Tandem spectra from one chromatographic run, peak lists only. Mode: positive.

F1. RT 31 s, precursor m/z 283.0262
mz,intensity
218.9836,100
232.0152,18
219.9848,15
260.0102,15
190.9886,11
200.9729,8
259.9652,8
187.0627,6
186.0612,4
241.9988,2

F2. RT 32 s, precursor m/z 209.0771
mz,intensity
186.0612,100
158.0663,49
176.0769,28
162.9938,26
204.0717,22
140.0558,7
168.0506,6
180.9603,4
186.0110,3
144.9836,3

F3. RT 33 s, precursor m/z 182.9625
mz,intensity
162.9937,100
134.9989,55
153.0094,33
116.9885,20
144.9832,15
172.9780,11
98.9781,9
160.0820,5
126.9727,5
86.9932,3

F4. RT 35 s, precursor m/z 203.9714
mz,intensity
198.9926,100
101.0255,76
180.9818,49
119.0361,35
100.0248,25
180.9598,24
83.0149,22
197.9911,14
118.0353,10
128.0195,9

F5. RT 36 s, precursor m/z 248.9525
mz,intensity
202.9205,100
220.9310,64
128.0194,59
80.9485,33
96.9222,32
130.0167,32
225.9369,29
243.9480,20
82.9454,19
110.0090,14

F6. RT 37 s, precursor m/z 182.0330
mz,intensity
136.0011,100
117.9907,85
99.9803,25
58.9541,15
159.0172,10
141.0064,5
102.0224,3

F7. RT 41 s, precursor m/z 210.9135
mz,intensity
82.9455,100
188.0585,24
132.0713,19
80.9483,12
182.9566,9
128.0192,9
178.0743,8
89.0296,8
84.9601,7
160.0638,6

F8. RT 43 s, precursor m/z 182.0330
mz,intensity
136.0011,100
117.9907,92
102.0224,28
99.9804,25
159.0146,19
58.9540,13
100.0247,13
120.0329,13
84.0121,9
118.0349,6

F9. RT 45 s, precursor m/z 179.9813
mz,intensity
100.0248,100
118.0352,50
82.0144,35
179.9813,31
174.9757,5
156.9652,3

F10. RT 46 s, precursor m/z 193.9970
mz,intensity
100.0247,100
118.0352,47
179.9812,45
82.0143,41
188.9914,11
170.9804,6
91.0242,5
74.0968,5
181.9968,3
77.0087,2

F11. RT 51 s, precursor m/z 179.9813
mz,intensity
100.0247,100
118.0351,47
82.0143,33
179.9811,33
174.9760,5
156.9653,3
162.0908,2

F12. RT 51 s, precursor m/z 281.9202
mz,intensity
64.0165,100
74.0971,7
264.1609,6
264.1280,6
100.0755,5
86.0609,4
194.1186,4
185.0697,3

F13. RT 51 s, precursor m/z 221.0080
mz,intensity
197.9918,100
179.9811,51
100.0248,45
82.0143,19
118.0350,17
91.0579,9
203.1178,6
221.0081,5
73.0471,5
136.0453,5

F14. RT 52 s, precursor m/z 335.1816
mz,intensity
335.1782,100
59.0499,15
74.0973,14
115.0395,12
233.1504,11
58.0659,10
59.0610,9
125.0598,8
149.0595,8
82.0658,8

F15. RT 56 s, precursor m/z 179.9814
mz,intensity
100.0248,100
118.0352,49
82.0143,34
179.9811,30
162.0913,19
110.0353,5
134.0967,5
174.9754,5
152.0706,4
156.9654,2

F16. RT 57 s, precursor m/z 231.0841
mz,intensity
231.0835,100
166.9461,8
214.1238,7
171.0772,7
207.9727,6
186.1295,6
213.1239,5
213.0621,5
159.0506,5
74.0156,5

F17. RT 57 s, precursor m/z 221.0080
mz,intensity
197.9918,100
179.9810,58
100.0247,43
82.0143,20
118.0351,19
73.0475,10
91.0577,8
203.0804,6
203.1167,6
175.0870,4

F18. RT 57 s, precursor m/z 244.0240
mz,intensity
197.9916,100
179.9810,61
100.0247,40
156.0765,32
82.0140,19
118.0346,17
220.9807,13
226.1204,13
74.0721,9
220.9189,9

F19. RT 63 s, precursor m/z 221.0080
mz,intensity
197.9918,100
179.9811,50
203.0818,48
100.0248,40
118.0352,18
82.0145,17
91.0577,16
127.0737,14
73.0477,14
203.1182,12

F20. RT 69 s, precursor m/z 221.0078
mz,intensity
197.9919,100
179.9813,56
100.0248,54
203.0823,27
91.0581,25
118.0352,24
73.0472,20
82.0140,19
203.1177,19
175.0872,8

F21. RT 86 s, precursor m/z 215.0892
mz,intensity
215.0881,100
74.0968,16
187.0752,10
170.0963,10
168.0351,7
169.1009,7
170.0814,7
95.0489,7
58.0656,6
111.0440,6

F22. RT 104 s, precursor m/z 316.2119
mz,intensity
216.1231,100
316.2108,53
176.0916,27
159.0652,26
85.0654,11
74.0970,11
115.0392,9
102.0917,8
84.0814,7
99.0445,6

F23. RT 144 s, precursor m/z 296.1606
mz,intensity
296.1589,100
162.1027,34
74.0970,12
250.1435,6
149.0961,5
165.0910,4
74.0239,3
208.1331,3
238.1077,2
192.1019,2

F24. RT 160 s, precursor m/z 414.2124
mz,intensity
74.0970,100
414.2137,44
57.0706,10
168.1021,8
333.1362,3
245.0807,3
248.0902,3
157.0492,3
333.0955,3
231.1001,3

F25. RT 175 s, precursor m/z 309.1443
mz,intensity
309.1431,100
291.1325,42
175.0751,30
217.9903,30
147.0804,28
173.0965,28
203.0694,27
277.1191,26
263.1393,26
203.1058,25

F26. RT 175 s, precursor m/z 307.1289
mz,intensity
307.1264,100
289.1151,36
218.0589,35
289.1537,35
201.0908,28
187.1113,26
215.1050,24
243.1028,24
159.0811,23
275.1388,23

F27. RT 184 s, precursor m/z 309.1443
mz,intensity
309.1432,100
291.1306,41
124.0759,39
175.0751,37
277.1173,37
217.0845,32
189.0901,29
173.0966,28
249.1214,27
292.1179,26

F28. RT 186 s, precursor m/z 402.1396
mz,intensity
74.0970,100
218.0063,10
57.0707,9
384.1934,6
303.3220,4
321.1328,3
349.1286,3
367.0998,3
175.0768,3
303.1219,3

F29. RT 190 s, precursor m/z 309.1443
mz,intensity
309.1431,100
246.1124,49
292.1178,44
291.1311,40
217.0851,36
175.0751,35
145.1013,35
203.0686,35
74.0970,34
203.1052,34

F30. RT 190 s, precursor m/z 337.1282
mz,intensity
203.1059,100
319.1212,95
231.0993,94
291.1251,94
185.0962,92
189.0897,87
245.1163,87
213.0907,86
273.1135,81
173.0962,80

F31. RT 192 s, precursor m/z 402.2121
mz,intensity
74.0970,100
57.0706,11
218.0498,6
321.0950,4
303.1222,3
218.0239,3
75.1003,3
189.0918,3
137.0596,3
236.1499,3

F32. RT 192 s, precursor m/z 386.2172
mz,intensity
74.0970,100
57.0706,10
305.1021,4
259.0966,4
323.1114,4
308.1125,3
287.1275,3
244.0964,3
368.1336,3
333.1334,3

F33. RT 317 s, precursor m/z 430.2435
mz,intensity
74.0970,100
57.0706,11
303.3242,3

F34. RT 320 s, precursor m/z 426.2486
mz,intensity
74.0970,100
57.0706,11
288.1956,4

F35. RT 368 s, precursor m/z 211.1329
mz,intensity
123.0806,100
153.0911,84
211.1319,81
151.1118,18
125.0963,17
111.0444,17
71.0497,17
165.1275,11
193.1214,10
169.1008,7

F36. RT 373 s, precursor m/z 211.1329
mz,intensity
123.0807,100
211.1310,80
153.0911,62
151.1119,44
71.0497,21
111.0443,20
125.0962,19
151.0756,16
193.1221,14
123.1171,13

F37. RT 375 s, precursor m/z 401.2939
mz,intensity
74.0971,100
183.1619,9
57.0705,6
295.1698,4
355.1924,4
93.0703,4
75.1003,4
147.1859,4
171.1180,4
251.1436,4

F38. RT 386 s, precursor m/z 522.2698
mz,intensity
74.0970,100
57.0705,11
73.9202,2

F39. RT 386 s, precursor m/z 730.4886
mz,intensity
74.0970,100
183.1622,67
217.8336,21
185.1598,17
147.1857,10
303.3320,4
292.2282,3
254.1351,3
90.9832,3
89.9051,3

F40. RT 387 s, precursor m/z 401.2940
mz,intensity
74.0970,100
218.2346,12
183.1619,10
107.0855,4
133.1009,4
303.3366,4
57.0707,3
199.1117,3
281.1541,3
147.1855,3

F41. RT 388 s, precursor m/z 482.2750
mz,intensity
74.0971,100
217.0125,12
57.0706,11
303.3253,3

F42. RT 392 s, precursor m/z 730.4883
mz,intensity
74.0970,100
183.1623,84
185.1591,19
147.1858,16
292.2271,6
259.2562,3
680.9099,3
303.3344,3
84.0564,3
427.0185,3

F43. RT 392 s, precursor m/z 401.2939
mz,intensity
74.0971,100
183.1628,9
107.0857,5
355.1930,4
133.1017,4
173.0971,4
195.1172,4
341.1379,4
95.0863,3
123.0803,3

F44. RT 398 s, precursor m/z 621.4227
mz,intensity
74.0971,100
183.1625,49
185.1583,11
147.1856,10
219.2563,5
57.0705,4
183.1911,2
97.9481,2
583.8825,2
519.1553,2

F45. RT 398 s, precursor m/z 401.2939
mz,intensity
74.0971,100
183.1626,11
57.0706,4
119.0858,4
303.3429,4
147.1856,4
75.1004,3
383.1851,3
328.1549,3
107.0856,3

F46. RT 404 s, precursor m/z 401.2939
mz,intensity
74.0970,100
183.1620,11
383.1847,5
295.1686,4
303.3323,3
147.1847,3
157.1009,3
57.0705,3
355.1524,3
119.0862,3

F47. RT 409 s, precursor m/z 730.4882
mz,intensity
74.0970,100
183.1623,75
185.1590,13
147.1856,12
292.2265,5
401.2917,3

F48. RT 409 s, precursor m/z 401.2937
mz,intensity
74.0970,100
183.1622,12
147.1850,4
57.0705,3
303.3308,3
159.1163,3
105.0701,3
199.1116,3
235.1484,2
149.0963,2

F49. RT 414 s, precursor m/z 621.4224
mz,intensity
74.0970,100
183.1624,46
185.1594,10
147.1857,8
57.0706,3
303.3371,3
75.1002,2

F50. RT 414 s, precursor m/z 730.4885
mz,intensity
74.0970,100
183.1622,80
185.1590,16
147.1855,11
218.0857,10
292.2262,4
303.3232,3

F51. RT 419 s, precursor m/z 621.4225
mz,intensity
74.0970,100
183.1622,47
185.1591,11
147.1854,7

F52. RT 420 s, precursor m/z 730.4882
mz,intensity
74.0970,100
183.1622,79
185.1593,17
147.1855,14
218.0676,10
303.3397,2

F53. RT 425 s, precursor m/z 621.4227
mz,intensity
74.0970,100
183.1622,53
185.1595,10
147.1855,9
217.8411,6
217.8674,4
57.0707,3
303.3186,2

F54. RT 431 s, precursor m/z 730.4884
mz,intensity
74.0971,100
183.1624,75
185.1592,16
147.1855,13
292.2271,5
401.2954,3
303.3335,2
294.2230,2

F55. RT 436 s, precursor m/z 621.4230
mz,intensity
74.0970,100
183.1623,49
185.1595,12
147.1856,9
57.0705,3

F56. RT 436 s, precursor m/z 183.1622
mz,intensity
74.0970,100
113.9639,33
131.9742,16
72.9377,14
57.0706,12
159.9690,9
98.9844,8
155.9745,7
155.0850,7
141.9586,5

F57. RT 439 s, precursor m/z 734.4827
mz,intensity
74.0970,100
183.1622,39
185.1594,38
147.1853,10
75.1000,3
57.0706,3
456.2443,3
415.3970,2
69.8819,2
285.8698,2

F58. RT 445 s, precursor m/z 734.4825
mz,intensity
74.0970,100
185.1591,48
183.1622,45
147.1854,13
294.2237,3
57.0706,3
361.1712,3
80.9716,3

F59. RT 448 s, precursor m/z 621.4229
mz,intensity
74.0971,100
183.1623,43
185.1595,10
147.1862,6
57.0706,2

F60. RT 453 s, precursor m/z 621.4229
mz,intensity
74.0970,100
183.1623,49
185.1593,13
147.1855,9

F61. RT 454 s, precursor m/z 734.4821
mz,intensity
74.0971,100
183.1625,49
185.1594,45
147.1856,15
217.7686,12
184.1660,3
303.3183,3
130.1470,2
350.1990,2
60.0247,2

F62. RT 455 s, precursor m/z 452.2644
mz,intensity
74.0970,100
57.0706,11
303.3380,4
310.8321,2

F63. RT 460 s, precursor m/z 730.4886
mz,intensity
74.0970,100
183.1622,85
185.1590,16
147.1855,14
292.2289,5
403.2901,3
294.2243,3
303.3276,3
401.2933,3

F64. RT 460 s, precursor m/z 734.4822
mz,intensity
74.0970,100
183.1622,42
185.1592,37
218.2249,12
147.1858,11
294.2239,6
218.1989,5
303.3403,4
57.0704,4
405.2899,3

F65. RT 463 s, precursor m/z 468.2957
mz,intensity
74.0971,100
217.9891,13
57.0706,11
217.9636,4
303.3342,3
62.8996,3
156.0890,2
145.1873,2
54.0299,2

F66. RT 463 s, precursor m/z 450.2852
mz,intensity
74.0970,100
57.0704,10
57.0733,3
127.9493,2

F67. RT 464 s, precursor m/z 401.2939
mz,intensity
74.0970,100
183.1618,10
217.8489,10
147.1861,2
81.0704,2
57.0706,2

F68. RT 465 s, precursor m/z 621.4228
mz,intensity
74.0970,100
183.1623,51
185.1592,12
147.1858,8
57.0707,2

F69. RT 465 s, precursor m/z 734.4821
mz,intensity
74.0970,100
183.1623,39
185.1593,36
218.1055,14
147.1851,9
303.3243,4
57.0705,3
58.0807,2
576.9346,2
471.4012,2

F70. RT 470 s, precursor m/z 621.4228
mz,intensity
74.0970,100
183.1623,45
185.1594,11
147.1854,10
57.0705,2

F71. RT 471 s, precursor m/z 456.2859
mz,intensity
74.0970,100
181.0647,90
266.1179,24
217.8227,20
238.1226,15
57.0706,11
303.3430,4
412.1711,3
134.0816,3
86.8887,3

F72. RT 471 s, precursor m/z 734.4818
mz,intensity
74.0970,100
183.1624,47
185.1592,39
218.0838,15
147.1859,12
303.3272,4
184.1659,3
512.3930,3
691.8978,3
114.9182,3

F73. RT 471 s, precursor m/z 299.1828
mz,intensity
299.1842,100
239.1075,11
239.1425,10
169.1016,9
253.1204,9
157.1012,9
183.1181,9
253.1574,8
211.1118,8
197.1315,7

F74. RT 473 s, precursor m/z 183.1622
mz,intensity
74.0971,100
113.9639,22
57.0707,12
72.9376,10
131.9745,8
159.9692,8
90.9478,6
155.0849,6
141.9586,5
155.9743,5

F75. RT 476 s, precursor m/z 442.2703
mz,intensity
74.0970,100
181.0646,43
267.1013,16
57.0706,11
352.1513,3
303.3430,2

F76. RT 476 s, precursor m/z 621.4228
mz,intensity
74.0970,100
183.1622,47
185.1593,11
147.1855,11
219.1224,4

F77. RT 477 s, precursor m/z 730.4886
mz,intensity
74.0971,100
183.1623,84
185.1593,17
147.1857,13
292.2279,4

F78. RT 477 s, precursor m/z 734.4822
mz,intensity
74.0971,100
185.1593,55
183.1625,53
147.1858,12
184.1663,4
294.2257,4
57.0705,3
364.2202,3
674.4807,3
296.8548,3

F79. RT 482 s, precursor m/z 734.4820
mz,intensity
74.0970,100
183.1624,48
185.1593,44
147.1854,11
294.2256,5
184.1662,3
303.3356,3
57.0707,3
706.1025,3
75.0998,2

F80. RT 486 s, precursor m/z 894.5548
mz,intensity
183.1623,100
74.0970,76
185.1593,31
217.8380,28
403.2921,23
147.1849,16
401.2931,16
294.2241,8
303.3415,7
292.2286,7

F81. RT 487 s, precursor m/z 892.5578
mz,intensity
183.1624,100
74.0971,70
401.2941,24
147.1853,17
403.2897,14
185.1592,12
292.2287,9
337.1404,5
292.2659,5
798.6420,5

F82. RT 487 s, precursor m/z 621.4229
mz,intensity
74.0970,100
183.1623,51
185.1594,13
147.1858,9

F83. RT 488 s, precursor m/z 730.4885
mz,intensity
74.0970,100
183.1623,77
185.1592,14
147.1857,13
292.2298,4

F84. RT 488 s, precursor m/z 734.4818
mz,intensity
74.0970,100
183.1622,51
185.1592,50
147.1858,12
294.2253,4
312.7188,2
303.3294,2
296.1646,2
232.8836,2
57.0706,2

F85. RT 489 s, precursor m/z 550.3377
mz,intensity
74.0970,100
57.0707,12
303.3432,6
71.0753,2

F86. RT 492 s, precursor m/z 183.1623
mz,intensity
74.0971,100
113.9641,28
131.9743,14
72.9377,12
57.0706,11
159.9687,9
141.9585,6
90.9481,5
155.0851,5
81.0702,5

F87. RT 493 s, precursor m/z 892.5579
mz,intensity
183.1622,100
74.0970,66
401.2928,23
403.2900,16
185.1586,14
292.2297,11
147.1858,10
452.9165,4
303.3220,4
309.9048,3

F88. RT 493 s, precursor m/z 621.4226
mz,intensity
74.0970,100
183.1622,50
621.4188,19
185.1592,12
147.1855,10
218.9049,5

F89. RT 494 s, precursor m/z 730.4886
mz,intensity
74.0970,100
183.1623,84
185.1595,16
147.1857,14
292.2273,5
401.2950,3
403.2920,3
294.2263,2

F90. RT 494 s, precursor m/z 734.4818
mz,intensity
74.0970,100
183.1623,52
185.1594,45
147.1854,15
218.1966,7
218.2227,6
184.1646,5
294.2249,3
186.1625,3
57.0705,3

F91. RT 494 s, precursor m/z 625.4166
mz,intensity
74.0970,100
185.1591,29
183.1626,20
147.1856,8
223.0666,6
345.7922,4
269.2813,4

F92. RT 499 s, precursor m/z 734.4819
mz,intensity
74.0970,100
183.1623,49
185.1593,48
147.1862,11
220.1192,7
294.2235,3
184.1657,3
403.2867,2

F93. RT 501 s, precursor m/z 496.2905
mz,intensity
74.0970,100
57.0706,15
303.3401,4
195.7668,4
382.0966,4
140.1210,3
171.0392,3
141.0163,3
180.9765,3
59.0502,3

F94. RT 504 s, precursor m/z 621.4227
mz,intensity
74.0970,100
183.1622,50
185.1594,11
147.1857,10
621.4142,3

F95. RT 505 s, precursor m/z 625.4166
mz,intensity
74.0970,100
185.1593,33
183.1617,22
219.1111,11
219.1367,7
147.1854,7
303.3225,5
57.0705,5
75.0999,4
591.3272,4

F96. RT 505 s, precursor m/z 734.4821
mz,intensity
74.0970,100
183.1623,43
185.1593,41
147.1855,14
294.2239,4
57.0705,3
75.1002,3
224.9857,3
184.1651,3
572.9709,2

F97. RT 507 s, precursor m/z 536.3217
mz,intensity
74.0970,100
217.6438,12
217.6162,11
57.0705,8
303.3279,8
100.8094,4
117.2361,3
67.7918,3

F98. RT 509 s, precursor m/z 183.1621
mz,intensity
74.0970,100
113.9639,25
131.9741,15
72.9377,13
57.0706,10
159.9691,7
155.9747,6
102.9483,5
98.9843,5
56.9427,5

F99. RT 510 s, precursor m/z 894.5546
mz,intensity
183.1622,100
74.0970,90
185.1586,30
403.2927,26
147.1849,13
401.2936,12
292.2284,7
303.3414,7
240.0430,4
66.0610,4

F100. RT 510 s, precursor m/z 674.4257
mz,intensity
74.0970,100
183.1620,51
185.1582,9
147.1856,7
153.9917,5
183.2124,5
541.8989,5
62.8919,4

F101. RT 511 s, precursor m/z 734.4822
mz,intensity
74.0970,100
183.1624,56
185.1592,52
147.1858,14
294.2255,6
403.2900,4
75.1003,3
57.0707,2
238.8643,2

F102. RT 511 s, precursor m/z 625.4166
mz,intensity
74.0970,100
185.1595,34
183.1622,23
219.1139,15
147.1849,5
75.1000,5
57.0704,4
97.9825,3
109.1403,3
55.0769,3

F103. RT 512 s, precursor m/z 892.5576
mz,intensity
183.1624,100
74.0970,65
401.2929,21
403.2888,14
147.1856,13
292.2285,13
185.1593,11
225.2795,8
504.9156,5
681.9969,4

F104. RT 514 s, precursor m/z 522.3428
mz,intensity
74.0970,100
522.3416,28
57.0706,11
220.8553,10
54.8973,3

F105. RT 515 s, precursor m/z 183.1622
mz,intensity
74.0970,100
113.9640,25
131.9745,13
57.0706,13
72.9378,12
159.9693,9
155.9745,7
56.9428,4
155.0856,4
90.9482,4

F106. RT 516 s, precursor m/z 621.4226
mz,intensity
74.0970,100
183.1623,46
185.1593,12
147.1858,10

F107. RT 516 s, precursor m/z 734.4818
mz,intensity
74.0970,100
183.1622,52
185.1593,48
216.9768,16
147.1856,12
303.3226,4
294.2246,4
75.1003,4
171.1376,3
184.1655,3

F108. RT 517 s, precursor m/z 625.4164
mz,intensity
74.0970,100
185.1595,25
183.1626,19
147.1853,9
222.8811,7
75.0999,3
278.0678,3
419.8861,3

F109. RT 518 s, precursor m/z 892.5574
mz,intensity
183.1623,100
74.0971,72
401.2946,28
403.2895,16
217.8639,16
217.8373,14
185.1592,13
147.1852,12
292.2271,9
303.3275,6

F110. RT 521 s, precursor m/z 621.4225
mz,intensity
74.0970,100
183.1623,55
185.1594,15
147.1855,10
57.0706,2

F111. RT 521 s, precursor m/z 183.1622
mz,intensity
74.0970,100
113.9640,26
131.9742,13
72.9377,11
57.0705,10
155.9744,8
159.9688,7
98.9843,6
90.9480,6
56.9428,6

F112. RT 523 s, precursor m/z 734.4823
mz,intensity
74.0971,100
183.1623,47
185.1595,43
147.1858,13
218.8943,9
294.2252,5
184.1663,4
218.8693,4
75.1003,3
303.3190,3

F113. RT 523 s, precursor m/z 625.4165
mz,intensity
74.0970,100
185.1594,34
183.1617,24
147.1852,11
75.1004,6
186.1621,5
74.0714,4
71.0301,3

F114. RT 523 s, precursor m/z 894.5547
mz,intensity
183.1623,100
74.0971,84
185.1595,38
403.2926,24
401.2938,19
220.8645,15
147.1850,11
294.2250,7
292.2262,6
220.8423,6

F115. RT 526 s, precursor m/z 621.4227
mz,intensity
74.0971,100
183.1623,49
185.1596,12
147.1857,10

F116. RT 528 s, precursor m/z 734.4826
mz,intensity
74.0971,100
185.1593,53
183.1623,52
147.1857,12
303.3402,3
294.2245,3
75.1005,3
690.8982,2
292.2266,2

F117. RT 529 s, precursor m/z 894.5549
mz,intensity
183.1623,100
74.0970,72
185.1591,30
403.2923,19
147.1855,13
401.2940,12
292.2288,7
405.2888,6
294.2264,5
790.3698,5

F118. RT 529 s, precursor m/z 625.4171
mz,intensity
74.0971,100
185.1598,38
183.1623,22
147.1857,7
223.1898,7
75.1005,4
151.9518,4
279.8149,3
79.8804,3
71.9936,3

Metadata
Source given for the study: environmental samples
Mass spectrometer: Q Exactive
Study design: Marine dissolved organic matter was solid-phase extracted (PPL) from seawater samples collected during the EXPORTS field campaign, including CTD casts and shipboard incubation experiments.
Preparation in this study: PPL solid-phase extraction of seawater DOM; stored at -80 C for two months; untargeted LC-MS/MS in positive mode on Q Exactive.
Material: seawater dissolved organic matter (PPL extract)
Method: LC-MS/MS positive mode, Q Exactive
Setting: CTD cast seawater
Project: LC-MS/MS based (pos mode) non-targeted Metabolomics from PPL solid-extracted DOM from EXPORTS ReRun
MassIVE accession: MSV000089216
